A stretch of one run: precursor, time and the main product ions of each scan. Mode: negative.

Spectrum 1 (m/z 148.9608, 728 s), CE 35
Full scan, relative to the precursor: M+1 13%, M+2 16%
strong [50-100%]: 74.9926, 148.9609

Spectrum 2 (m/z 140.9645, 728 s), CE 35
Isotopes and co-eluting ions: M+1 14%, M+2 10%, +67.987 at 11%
strong [50-100%]: 74.9926 | weak [0-15%]: 63.9613

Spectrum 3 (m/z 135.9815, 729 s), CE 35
strong [50-100%]: 135.9818 | weak [0-15%]: 56.0575, 58.9733, 61.9872, 63.8935, 64.9605, 65.0133, 67.0287, 94.0398, 106.0400, 109.0398, 133.9845

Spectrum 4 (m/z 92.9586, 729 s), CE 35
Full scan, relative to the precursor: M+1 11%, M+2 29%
strong [50-100%]: 65.0133, 73.0102, 92.9587 | medium [15-50%]: 65.0385, 74.9895 | weak [0-15%]: 64.0280, 65.9970, 83.9117, 86.9146, 90.9478, 90.9699

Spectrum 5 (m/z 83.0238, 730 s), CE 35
strong [50-100%]: 83.0238 | weak [0-15%]: 61.0938, 66.9581, 78.9693, 81.0334

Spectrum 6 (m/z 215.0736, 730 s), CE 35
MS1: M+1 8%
strong [50-100%]: 215.0736 | medium [15-50%]: 66.9648 | weak [0-15%]: 65.9570, 74.9926, 92.0494, 93.0527, 132.9833, 142.9962, 143.9999, 144.0082, 147.0999, 148.9610, 149.1155, 159.0106

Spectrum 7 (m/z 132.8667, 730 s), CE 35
strong [50-100%]: 132.8668 | medium [15-50%]: 74.9925 | weak [0-15%]: 65.0132, 91.0288, 93.0000, 106.0398

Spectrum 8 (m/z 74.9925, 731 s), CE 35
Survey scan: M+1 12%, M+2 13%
strong [50-100%]: 74.9926 | weak [0-15%]: 59.9661

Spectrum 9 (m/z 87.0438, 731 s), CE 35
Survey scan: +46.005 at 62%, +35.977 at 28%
strong [50-100%]: 87.0439 | weak [0-15%]: 79.0801, 79.0828

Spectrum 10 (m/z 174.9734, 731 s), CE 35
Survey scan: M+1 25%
strong [50-100%]: 134.9808, 148.9609, 174.9735 | medium [15-50%]: 74.9926, 76.9901 | weak [0-15%]: 75.9933, 133.0509, 134.0349, 148.0505

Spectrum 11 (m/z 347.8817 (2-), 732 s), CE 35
strong [50-100%]: 222.1296, 270.4434, 273.9281, 295.9229, 312.4093, 312.8960, 312.9129, 321.9023 | medium [15-50%]: 244.4725, 286.9182, 299.8939, 334.8919, 347.8840, 378.1958

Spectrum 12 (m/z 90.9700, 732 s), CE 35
strong [50-100%]: 90.9701 | weak [0-15%]: 50.0024, 59.9662, 64.0181, 64.0669, 66.8856, 69.0252, 74.9895

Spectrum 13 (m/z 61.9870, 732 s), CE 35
strong [50-100%]: 61.9871 | weak [0-15%]: 61.9951

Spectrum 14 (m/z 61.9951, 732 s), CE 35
strong [50-100%]: 61.9871 | weak [0-15%]: 61.9951

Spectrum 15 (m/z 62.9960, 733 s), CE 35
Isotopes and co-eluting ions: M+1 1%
strong [50-100%]: 62.9961 | weak [0-15%]: 60.9919

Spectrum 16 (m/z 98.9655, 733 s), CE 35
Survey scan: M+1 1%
strong [50-100%]: 59.2590, 62.7608, 64.0909, 64.1698, 72.8133, 93.8379

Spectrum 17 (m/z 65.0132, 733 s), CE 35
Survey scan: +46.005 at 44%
strong [50-100%]: 65.0133 | weak [0-15%]: 63.9612, 64.0054, 64.9690

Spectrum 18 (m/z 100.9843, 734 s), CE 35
strong [50-100%]: 74.9926 | medium [15-50%]: 56.9945, 58.0286 | weak [0-15%]: 69.0646, 95.0817

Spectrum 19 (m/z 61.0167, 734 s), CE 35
strong [50-100%]: 60.9919

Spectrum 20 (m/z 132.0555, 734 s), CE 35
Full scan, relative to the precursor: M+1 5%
strong [50-100%]: 67.0289, 91.0290, 132.0557 | medium [15-50%]: 74.9926, 81.0447, 105.0446 | weak [0-15%]: 64.0182, 65.0133, 77.0134, 93.0000

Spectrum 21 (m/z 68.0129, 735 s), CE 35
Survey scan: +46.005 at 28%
strong [50-100%]: 68.0129 | medium [15-50%]: 50.0024 | weak [0-15%]: 65.9973

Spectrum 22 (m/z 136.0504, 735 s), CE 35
strong [50-100%]: 136.0507 | medium [15-50%]: 61.9870, 66.0397, 76.9193, 81.0445, 95.0241, 96.0317, 109.0396, 117.8343, 118.0401

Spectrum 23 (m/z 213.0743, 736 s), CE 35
strong [50-100%]: 213.0780 | medium [15-50%]: 64.9690 | weak [0-15%]: 63.9612, 92.0493, 93.0527, 136.0429, 137.0464, 141.0006, 142.0042, 147.0999, 148.1122, 149.1156, 156.0117, 157.0152

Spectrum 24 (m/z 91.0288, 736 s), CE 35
strong [50-100%]: 74.9895, 91.0289 | medium [15-50%]: 50.0025 | weak [0-15%]: 59.9661, 64.0180

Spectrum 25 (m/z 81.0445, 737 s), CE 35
strong [50-100%]: 81.0446 | medium [15-50%]: 65.0133 | weak [0-15%]: 64.0180

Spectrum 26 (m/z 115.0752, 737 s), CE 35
strong [50-100%]: 71.0126, 115.0753 | medium [15-50%]: 74.9926 | weak [0-15%]: 71.0490, 73.0394, 78.9356, 78.9564

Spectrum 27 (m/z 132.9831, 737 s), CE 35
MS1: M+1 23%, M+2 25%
strong [50-100%]: 132.9833 | weak [0-15%]: 74.9926, 91.0291, 93.0002, 106.0401

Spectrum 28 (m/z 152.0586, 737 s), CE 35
strong [50-100%]: 107.0654, 134.0481 | medium [15-50%]: 152.0589

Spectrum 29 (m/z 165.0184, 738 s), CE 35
strong [50-100%]: 121.0283 | medium [15-50%]: 149.0085, 165.0188 | weak [0-15%]: 79.9561, 82.0398, 90.9701

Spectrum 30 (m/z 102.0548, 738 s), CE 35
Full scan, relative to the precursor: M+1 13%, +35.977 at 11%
strong [50-100%]: 102.0548 | medium [15-50%]: 73.0282 | weak [0-15%]: 52.0051, 74.9476, 78.9691, 87.0327

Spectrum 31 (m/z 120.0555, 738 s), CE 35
strong [50-100%]: 120.0555 | weak [0-15%]: 61.9871, 63.0254, 65.0133, 65.9972, 79.0289, 79.0312, 104.9540

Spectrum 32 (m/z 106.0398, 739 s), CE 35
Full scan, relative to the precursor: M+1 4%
strong [50-100%]: 106.0398 | medium [15-50%]: 65.0133 | weak [0-15%]: 64.0180, 79.0290

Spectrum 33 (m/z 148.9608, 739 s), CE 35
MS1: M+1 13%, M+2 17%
strong [50-100%]: 74.9926, 148.9609 | weak [0-15%]: 105.0649

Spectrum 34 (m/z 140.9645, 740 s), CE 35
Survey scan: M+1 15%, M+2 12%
strong [50-100%]: 74.9926 | weak [0-15%]: 63.9612

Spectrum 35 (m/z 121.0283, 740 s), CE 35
strong [50-100%]: 121.0284 | medium [15-50%]: 65.9973, 93.0333, 94.9919 | weak [0-15%]: 59.9894, 61.9871, 76.9041

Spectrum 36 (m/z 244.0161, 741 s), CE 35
strong [50-100%]: 226.0055 | medium [15-50%]: 244.0162 | weak [0-15%]: 168.0146, 186.0253, 198.0104, 208.9471, 218.7819

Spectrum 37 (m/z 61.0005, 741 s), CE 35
strong [50-100%]: 60.9919

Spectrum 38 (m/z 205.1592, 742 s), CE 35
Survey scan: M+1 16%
strong [50-100%]: 205.1593 | weak [0-15%]: 189.1283

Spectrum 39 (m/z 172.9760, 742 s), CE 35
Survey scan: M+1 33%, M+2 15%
strong [50-100%]: 132.9833, 172.9760 | medium [15-50%]: 74.9926, 154.9465 | weak [0-15%]: 90.9702, 129.0546, 132.0558, 154.9580

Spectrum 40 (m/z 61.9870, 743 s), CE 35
strong [50-100%]: 61.9871 | medium [15-50%]: 61.9951

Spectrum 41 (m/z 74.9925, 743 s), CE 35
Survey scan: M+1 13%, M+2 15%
strong [50-100%]: 74.9925

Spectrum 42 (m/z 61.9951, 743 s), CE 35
strong [50-100%]: 61.9871 | medium [15-50%]: 61.9952

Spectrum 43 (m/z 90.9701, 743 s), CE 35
strong [50-100%]: 90.9701 | weak [0-15%]: 50.0012, 50.0024, 56.9765, 59.9661, 62.0090, 64.0180, 69.9848, 74.9895

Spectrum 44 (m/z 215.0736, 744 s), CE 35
strong [50-100%]: 215.0735 | medium [15-50%]: 66.9648 | weak [0-15%]: 65.9570, 93.0527, 132.9830, 138.0385, 142.9963, 144.0000, 144.0080, 147.0998, 148.9609, 149.1155, 159.0109, 174.9403

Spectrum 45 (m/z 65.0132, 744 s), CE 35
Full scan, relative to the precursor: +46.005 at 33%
strong [50-100%]: 65.0133 | weak [0-15%]: 63.9613, 64.0055, 64.0619, 64.9691

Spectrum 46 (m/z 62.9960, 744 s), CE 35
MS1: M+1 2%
strong [50-100%]: 62.9961

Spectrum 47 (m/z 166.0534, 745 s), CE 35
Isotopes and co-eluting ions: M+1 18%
strong [50-100%]: 79.9561, 166.0536 | weak [0-15%]: 80.9640, 122.0317

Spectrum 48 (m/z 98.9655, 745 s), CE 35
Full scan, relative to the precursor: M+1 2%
strong [50-100%]: 60.9918, 63.9149, 77.0206, 81.0027, 86.9593

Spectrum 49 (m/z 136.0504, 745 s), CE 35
strong [50-100%]: 136.0506 | medium [15-50%]: 54.9097, 64.0449, 67.0289, 76.9900, 94.0401, 95.0240, 96.0315, 105.9981, 106.0396, 109.0396, 118.0401

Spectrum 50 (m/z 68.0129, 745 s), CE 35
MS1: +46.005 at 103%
strong [50-100%]: 68.0129 | medium [15-50%]: 50.0024 | weak [0-15%]: 65.9973

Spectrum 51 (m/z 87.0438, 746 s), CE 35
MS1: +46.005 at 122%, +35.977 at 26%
strong [50-100%]: 87.0439 | weak [0-15%]: 51.2893, 63.5893, 65.5584, 66.7177, 69.2028, 72.2750, 75.0997, 78.7856, 79.1464

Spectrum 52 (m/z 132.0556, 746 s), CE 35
strong [50-100%]: 67.0290, 91.0289, 132.0557 | medium [15-50%]: 74.9926, 81.0445, 105.0446 | weak [0-15%]: 64.0180, 65.0133, 92.9999

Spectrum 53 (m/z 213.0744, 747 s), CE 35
strong [50-100%]: 213.0780 | medium [15-50%]: 64.9690 | weak [0-15%]: 63.9612, 65.9684, 92.0493, 93.0527, 136.0428, 141.0005, 142.0042, 147.0999, 148.1122, 149.1155, 156.0115, 157.0152

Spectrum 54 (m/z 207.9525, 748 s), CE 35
strong [50-100%]: 207.9528 | weak [0-15%]: 54.9252, 74.9926, 79.1025, 128.9853, 133.9842, 168.0272, 173.9174, 179.0186, 194.9589, 203.9645

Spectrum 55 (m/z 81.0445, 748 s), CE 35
strong [50-100%]: 81.0446 | medium [15-50%]: 65.0133 | weak [0-15%]: 64.0181, 78.9579

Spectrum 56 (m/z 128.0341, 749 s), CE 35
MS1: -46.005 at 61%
strong [50-100%]: 128.0343 | weak [0-15%]: 67.8939, 79.9561, 89.1097, 125.0819

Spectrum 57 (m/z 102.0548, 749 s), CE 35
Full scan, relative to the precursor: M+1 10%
strong [50-100%]: 102.0548 | medium [15-50%]: 73.0282 | weak [0-15%]: 75.9933, 96.0962

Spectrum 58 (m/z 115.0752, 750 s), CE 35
strong [50-100%]: 115.0752 | medium [15-50%]: 71.0126, 71.0489, 74.9925 | weak [0-15%]: 59.0127, 59.9478, 73.0394, 103.0298

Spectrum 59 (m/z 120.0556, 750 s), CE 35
strong [50-100%]: 120.0556 | weak [0-15%]: 61.9872, 65.0133, 65.9973, 79.0289

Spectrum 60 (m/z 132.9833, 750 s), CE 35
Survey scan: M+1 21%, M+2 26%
strong [50-100%]: 132.9833 | weak [0-15%]: 65.0133, 74.9926, 91.0289, 92.0244, 93.0001, 106.0398

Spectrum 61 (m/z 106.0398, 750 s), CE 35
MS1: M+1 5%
strong [50-100%]: 106.0398 | weak [0-15%]: 59.9953, 64.0180, 65.0133, 79.0289, 103.9190

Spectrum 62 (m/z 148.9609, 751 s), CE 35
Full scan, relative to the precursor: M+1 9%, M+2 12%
strong [50-100%]: 74.9926, 148.9609 | weak [0-15%]: 105.0649, 131.0442

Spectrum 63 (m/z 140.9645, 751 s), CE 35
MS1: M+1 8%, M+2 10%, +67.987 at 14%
strong [50-100%]: 74.9926 | weak [0-15%]: 63.9612

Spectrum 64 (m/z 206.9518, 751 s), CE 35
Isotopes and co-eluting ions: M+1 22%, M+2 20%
strong [50-100%]: 206.9518 | weak [0-15%]: 74.9925, 126.8820, 126.9037, 132.9832, 148.9607, 188.9409

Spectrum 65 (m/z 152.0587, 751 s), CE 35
strong [50-100%]: 107.0653, 134.0481 | medium [15-50%]: 152.0588

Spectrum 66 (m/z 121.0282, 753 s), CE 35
strong [50-100%]: 93.0333, 94.9918, 121.0283 | medium [15-50%]: 65.9973 | weak [0-15%]: 65.0371, 80.0385, 101.9466

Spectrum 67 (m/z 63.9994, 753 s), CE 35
strong [50-100%]: 63.9994 | weak [0-15%]: 50.0237

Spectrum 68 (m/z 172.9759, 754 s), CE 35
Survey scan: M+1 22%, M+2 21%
strong [50-100%]: 74.9926, 132.9833, 172.9761 | medium [15-50%]: 154.9465 | weak [0-15%]: 90.9701, 132.0557, 146.0350, 154.9585

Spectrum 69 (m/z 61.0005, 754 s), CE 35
strong [50-100%]: 60.9919

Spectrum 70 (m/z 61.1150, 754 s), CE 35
strong [50-100%]: 60.9919

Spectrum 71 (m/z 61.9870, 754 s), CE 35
strong [50-100%]: 61.9871 | medium [15-50%]: 61.9951

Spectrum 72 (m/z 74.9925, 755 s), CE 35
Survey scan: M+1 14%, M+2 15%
strong [50-100%]: 74.9926

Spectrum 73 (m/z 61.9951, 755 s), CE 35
strong [50-100%]: 61.9871 | medium [15-50%]: 61.9952

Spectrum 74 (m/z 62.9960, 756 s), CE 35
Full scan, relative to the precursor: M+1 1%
strong [50-100%]: 62.9961

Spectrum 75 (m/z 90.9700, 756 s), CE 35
strong [50-100%]: 90.9701 | weak [0-15%]: 50.0024, 59.9659, 64.0179, 70.0454, 74.9895, 79.9227

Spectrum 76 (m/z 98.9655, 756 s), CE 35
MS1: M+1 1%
strong [50-100%]: 55.7124, 65.7200, 72.5515

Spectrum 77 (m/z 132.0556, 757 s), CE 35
strong [50-100%]: 67.0290, 91.0290, 132.0558 | medium [15-50%]: 74.9927, 81.0446, 88.0393, 105.0446 | weak [0-15%]: 50.0024, 64.0181, 65.0133, 93.0003, 115.0025

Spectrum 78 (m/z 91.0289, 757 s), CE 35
strong [50-100%]: 74.9896, 91.0290 | medium [15-50%]: 50.0024 | weak [0-15%]: 59.9661, 64.0181, 75.9610

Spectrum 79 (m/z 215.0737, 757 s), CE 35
strong [50-100%]: 215.0736 | medium [15-50%]: 66.9648, 148.9609 | weak [0-15%]: 65.9570, 74.9926, 93.0527, 132.9832, 138.0388, 142.9965, 143.9996, 144.0081, 147.0999, 149.1155, 174.9402

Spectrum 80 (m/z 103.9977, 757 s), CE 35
strong [50-100%]: 60.0078, 72.0077, 74.0235 | medium [15-50%]: 58.9340, 78.9051, 86.8743

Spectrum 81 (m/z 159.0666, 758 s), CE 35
strong [50-100%]: 74.9925, 78.9176, 159.0665 | medium [15-50%]: 65.0133, 76.9901, 93.0527, 106.0398, 115.0388, 118.0398, 132.0556, 135.9815 | weak [0-15%]: 61.9870, 85.0282, 132.9833

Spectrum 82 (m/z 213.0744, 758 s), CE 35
strong [50-100%]: 213.0781 | medium [15-50%]: 64.9691 | weak [0-15%]: 63.9612, 65.9685, 92.0494, 93.0527, 136.0429, 137.0464, 141.0006, 142.0043, 147.0999, 148.1123, 149.1156, 157.0153

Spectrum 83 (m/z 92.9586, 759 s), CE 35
strong [50-100%]: 65.0133, 73.0103, 92.9587 | medium [15-50%]: 65.0384, 65.9973, 74.9896, 90.9701 | weak [0-15%]: 53.8930, 57.0791, 64.0209, 66.0083

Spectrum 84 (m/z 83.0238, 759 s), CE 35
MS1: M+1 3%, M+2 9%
strong [50-100%]: 83.0238 | weak [0-15%]: 53.9398, 65.0133, 66.9580

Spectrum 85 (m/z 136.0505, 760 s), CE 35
strong [50-100%]: 63.9612, 118.0402, 136.0508 | medium [15-50%]: 65.9974, 69.0223, 69.0456, 72.0780, 75.9932, 94.0396, 96.0317

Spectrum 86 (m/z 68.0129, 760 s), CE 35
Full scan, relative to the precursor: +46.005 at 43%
strong [50-100%]: 68.0129 | medium [15-50%]: 50.0024 | weak [0-15%]: 65.9973

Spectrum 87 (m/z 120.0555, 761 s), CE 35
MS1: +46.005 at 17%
strong [50-100%]: 120.0556 | weak [0-15%]: 61.9871, 65.0132, 79.0289, 90.9113, 93.0083

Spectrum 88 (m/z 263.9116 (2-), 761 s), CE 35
strong [50-100%]: 215.9369, 224.9422, 237.9319, 250.9223 | medium [15-50%]: 216.4380, 225.4431, 228.9271, 238.4330, 250.9100, 251.4232, 259.4294, 259.9278, 263.9117, 272.9166

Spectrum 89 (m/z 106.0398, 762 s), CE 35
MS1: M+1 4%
strong [50-100%]: 106.0399 | weak [0-15%]: 59.9953, 64.0180, 65.0133, 79.0289

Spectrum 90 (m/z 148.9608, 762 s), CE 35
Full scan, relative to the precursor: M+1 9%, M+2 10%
strong [50-100%]: 74.9926, 148.9610

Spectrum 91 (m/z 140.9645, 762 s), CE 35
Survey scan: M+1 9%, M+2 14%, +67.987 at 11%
strong [50-100%]: 74.9926 | weak [0-15%]: 63.9612

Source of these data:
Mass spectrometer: Q Exactive
Sample: latitude and longitude as deposited: 48.15 N, 123.01 W; material: marine particulate matter on filter; time: 6 hours; treatment: 13C7,15N-labelled homarine; dose: 90 nM; method: HILIC negative mode DDA; setting: Puget Sound seawater, 8 m depth, summer
Dataset: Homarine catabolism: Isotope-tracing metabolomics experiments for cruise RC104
